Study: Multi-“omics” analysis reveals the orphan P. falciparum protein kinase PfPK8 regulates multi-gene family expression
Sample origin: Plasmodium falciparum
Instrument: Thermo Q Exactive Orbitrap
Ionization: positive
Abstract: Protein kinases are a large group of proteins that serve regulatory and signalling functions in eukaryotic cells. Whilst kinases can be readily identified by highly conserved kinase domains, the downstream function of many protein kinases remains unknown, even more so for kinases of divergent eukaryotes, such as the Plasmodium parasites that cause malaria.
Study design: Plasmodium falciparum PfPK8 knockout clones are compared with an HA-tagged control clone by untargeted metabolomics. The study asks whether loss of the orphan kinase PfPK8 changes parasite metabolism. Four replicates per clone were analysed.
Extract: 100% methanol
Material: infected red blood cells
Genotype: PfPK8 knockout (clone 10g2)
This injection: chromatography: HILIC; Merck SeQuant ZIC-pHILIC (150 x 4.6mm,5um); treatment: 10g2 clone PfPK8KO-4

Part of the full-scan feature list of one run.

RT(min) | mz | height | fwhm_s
14.13 | 345.079 | 1.4e6 | 11
14.15 | 360.224 | 3.9e6 | 13
14.15 | 338.182 | 1.4e6 | 15
14.20 | 461.272 | 8.2e6 | 14
14.21 | 473.120 | 1.1e7 | 12
14.21 | 344.066 | 6.1e6 | 10
14.21 | 112.051 | 3.3e6 | 9
14.21 | 384.115 | 2.8e6 | 11
14.21 | 237.064 | 2.5e6 | 10
14.21 | 362.076 | 2.4e6 | 11
14.25 | 330.073 | 2.4e6 | 20
14.26 | 474.123 | 2.0e6 | 12
14.28 | 198.097 | 6.5e6 | 9
14.34 | 132.066 | 3.1e7 | 12
14.41 | 258.110 | 5.4e7 | 14
14.41 | 120.066 | 1.9e7 | 14
14.41 | 316.150 | 2.7e6 | 13
14.41 | 205.082 | 1.7e6 | 13
14.45 | 148.060 | 2.1e8 | 12
14.45 | 130.050 | 1.9e7 | 12
14.45 | 102.055 | 4.0e6 | 14
14.45 | 295.114 | 3.2e6 | 9
14.47 | 170.042 | 2.5e6 | 16
14.47 | 425.044 | 2.2e6 | 13
14.47 | 306.130 | 1.8e6 | 12
14.49 | 148.048 | 2.4e6 | 11
14.49 | 148.071 | 1.7e6 | 15
14.52 | 249.108 | 8.7e6 | 11
14.54 | 375.224 | 2.0e6 | 13
14.54 | 148.077 | 1.3e6 | 13
14.58 | 132.077 | 6.7e6 | 12
14.58 | 302.135 | 3.9e6 | 17
14.66 | 156.077 | 8.3e7 | 13
14.66 | 90.055 | 6.6e6 | 10
14.66 | 110.071 | 2.0e6 | 11
14.71 | 215.618 | 5.1e6 | 13
14.71 | 306.058 | 1.4e6 | 8
14.73 | 134.045 | 2.1e7 | 11
14.73 | 430.229 | 2.1e6 | 12
14.74 | 90.055 | 3.2e6 | 6
14.79 | 184.105 | 1.5e6 | 6
14.79 | 262.051 | 1.4e6 | 14
14.80 | 608.088 | 1.5e6 | 14
14.82 | 184.073 | 7.7e8 | 13
14.82 | 124.999 | 1.6e6 | 15
14.82 | 206.055 | 1.4e6 | 21
14.83 | 185.070 | 2.0e6 | 14
14.85 | 184.052 | 7.4e6 | 7
14.85 | 184.100 | 2.5e6 | 9
14.86 | 367.139 | 5.8e7 | 11
14.86 | 428.179 | 1.7e7 | 10
14.86 | 184.091 | 1.3e7 | 5
14.86 | 184.060 | 1.0e7 | 9
14.86 | 325.043 | 4.3e6 | 11
14.86 | 428.036 | 2.4e6 | 15
14.86 | 276.728 | 2.2e6 | 266
14.86 | 508.109 | 2.0e6 | 12
14.86 | 300.084 | 1.4e6 | 12
14.88 | 245.113 | 1.9e7 | 17
14.88 | 184.056 | 8.7e6 | 14
14.93 | 184.087 | 3.3e6 | 8
14.96 | 263.053 | 2.8e6 | 10
14.97 | 147.076 | 2.0e8 | 10
14.97 | 130.050 | 5.9e7 | 10
14.97 | 397.150 | 1.6e6 | 8
14.97 | 148.073 | 1.6e6 | 8
15.00 | 147.064 | 2.2e6 | 8
15.02 | 214.084 | 2.0e7 | 12
15.07 | 336.048 | 5.4e6 | 11
15.07 | 404.214 | 2.0e6 | 12
15.08 | 414.163 | 4.0e6 | 13
15.12 | 191.066 | 3.5e6 | 12
15.12 | 431.073 | 3.0e6 | 12
15.12 | 335.064 | 1.8e6 | 11
15.12 | 231.073 | 1.7e6 | 12
15.16 | 489.114 | 7.4e6 | 13
15.20 | 231.097 | 1.1e8 | 12
15.20 | 133.061 | 2.0e7 | 13
15.20 | 245.061 | 3.7e6 | 13
15.20 | 276.155 | 2.9e6 | 12
15.20 | 349.054 | 2.7e6 | 12
15.24 | 485.199 | 1.6e7 | 12
15.26 | 288.155 | 2.2e6 | 20
15.28 | 244.166 | 1.4e7 | 19
15.34 | 87.044 | 2.8e6 | 7
15.36 | 86.060 | 1.5e6 | 8
15.41 | 104.071 | 5.0e7 | 13
15.41 | 86.060 | 1.7e6 | 5
15.47 | 211.084 | 2.6e6 | 10
15.50 | 248.088 | 2.2e6 | 11
15.52 | 98.984 | 1.3e6 | 4
15.54 | 122.081 | 1.0e7 | 17
15.60 | 196.961 | 3.2e6 | 11
15.60 | 98.984 | 2.5e6 | 6
15.60 | 324.059 | 1.4e6 | 12
15.62 | 319.072 | 4.6e6 | 12
15.65 | 106.050 | 1.2e7 | 13
15.78 | 142.026 | 1.3e7 | 14
15.81 | 418.205 | 1.7e6 | 12
15.83 | 283.046 | 6.7e6 | 12
15.83 | 424.064 | 2.0e6 | 11
15.84 | 308.091 | 2.8e6 | 52
15.84 | 348.140 | 1.9e6 | 12
15.99 | 584.089 | 1.7e6 | 12
16.12 | 447.068 | 5.9e6 | 13
16.19 | 251.629 | 2.5e6 | 13
16.24 | 389.132 | 3.4e6 | 12
16.24 | 502.251 | 1.8e6 | 12
16.26 | 284.172 | 2.6e6 | 21
16.34 | 262.140 | 6.6e6 | 11
16.36 | 177.051 | 1.7e6 | 11
16.41 | 364.065 | 3.2e6 | 13
16.44 | 399.144 | 1.1e7 | 18
16.49 | 744.083 | 2.4e6 | 13
16.55 | 374.156 | 1.5e7 | 12
16.59 | 234.145 | 1.7e6 | 14
16.71 | 204.134 | 1.8e6 | 16
16.80 | 340.081 | 1.5e6 | 10
16.92 | 263.087 | 2.3e6 | 18
16.93 | 203.053 | 2.1e6 | 12
16.97 | 198.097 | 4.4e6 | 15
17.05 | 249.072 | 3.5e6 | 11
17.07 | 219.134 | 1.8e6 | 12
17.15 | 613.159 | 6.6e6 | 13
17.17 | 307.083 | 1.9e6 | 14
18.95 | 131.118 | 7.8e6 | 18
19.70 | 104.107 | 1.3e7 | 21
20.06 | 265.112 | 5.6e6 | 35
21.12 | 309.166 | 3.3e6 | 29
21.14 | 357.250 | 2.4e6 | 13
21.14 | 179.128 | 1.5e6 | 13
21.26 | 203.150 | 2.2e6 | 13
21.46 | 189.160 | 1.1e7 | 11
21.99 | 133.097 | 3.9e6 | 13
22.71 | 147.113 | 3.7e7 | 14
22.71 | 130.086 | 5.6e6 | 14
22.71 | 293.218 | 2.3e6 | 12
22.71 | 169.095 | 2.0e6 | 19
23.68 | 175.119 | 3.9e7 | 19
26.24 | 758.821 | 1.4e6 | 13
26.25 | 128.953 | 6.6e7 | 18
26.25 | 168.946 | 2.5e7 | 18
26.25 | 234.918 | 2.4e7 | 18
26.25 | 274.910 | 1.4e7 | 16
26.25 | 340.882 | 1.1e7 | 18
26.25 | 318.900 | 1.1e7 | 16
26.25 | 296.918 | 1.0e7 | 17
26.25 | 380.900 | 6.5e6 | 16
26.25 | 526.883 | 6.4e6 | 16
26.25 | 446.846 | 6.1e6 | 16
26.25 | 402.882 | 5.9e6 | 16
26.25 | 380.875 | 5.9e6 | 18
26.25 | 548.865 | 5.1e6 | 16
26.25 | 464.883 | 5.0e6 | 16
26.25 | 252.928 | 4.0e6 | 17
26.25 | 486.865 | 3.6e6 | 15
26.25 | 716.830 | 3.5e6 | 16
26.25 | 212.936 | 3.2e6 | 17
26.25 | 358.919 | 3.1e6 | 17
26.25 | 800.812 | 3.0e6 | 14
26.25 | 570.847 | 2.8e6 | 16
26.25 | 654.829 | 2.4e6 | 15
26.25 | 274.934 | 2.1e6 | 18
26.25 | 674.839 | 1.5e6 | 14
26.25 | 442.901 | 1.4e6 | 17
26.27 | 632.847 | 4.5e6 | 16
26.27 | 424.864 | 2.8e6 | 17
26.27 | 610.865 | 2.8e6 | 16
26.27 | 694.848 | 2.6e6 | 16
26.27 | 884.795 | 2.3e6 | 13
26.27 | 552.810 | 1.9e6 | 16
26.27 | 778.830 | 1.8e6 | 16
26.27 | 508.847 | 1.6e6 | 16
26.95 | 94.930 | 4.7e6 | 19
26.98 | 176.875 | 1.2e7 | 15
26.98 | 276.832 | 1.6e6 | 15
27.96 | 212.095 | 6.1e6 | 22
28.15 | 276.196 | 3.1e6 | 19
28.15 | 393.312 | 1.9e6 | 21
28.17 | 285.254 | 1.7e6 | 24
28.19 | 398.326 | 1.6e6 | 17
28.22 | 412.343 | 1.9e6 | 17
28.25 | 279.159 | 3.1e6 | 21
28.25 | 230.248 | 2.1e6 | 19
28.25 | 158.154 | 1.8e6 | 20
28.26 | 192.138 | 4.6e6 | 18
28.26 | 149.023 | 1.4e6 | 21
28.28 | 790.560 | 3.7e6 | 23
28.33 | 718.538 | 4.8e6 | 42
28.33 | 791.562 | 2.2e6 | 8
28.33 | 198.149 | 1.9e6 | 43
28.34 | 227.175 | 3.9e7 | 41
28.34 | 401.265 | 3.5e7 | 32
28.34 | 215.175 | 1.6e7 | 34
28.34 | 471.373 | 1.4e7 | 28
28.34 | 340.215 | 4.3e6 | 5
28.34 | 453.276 | 3.0e6 | 5
28.34 | 313.249 | 2.2e6 | 35
28.34 | 882.607 | 2.0e6 | 11
28.34 | 128.071 | 1.9e6 | 46
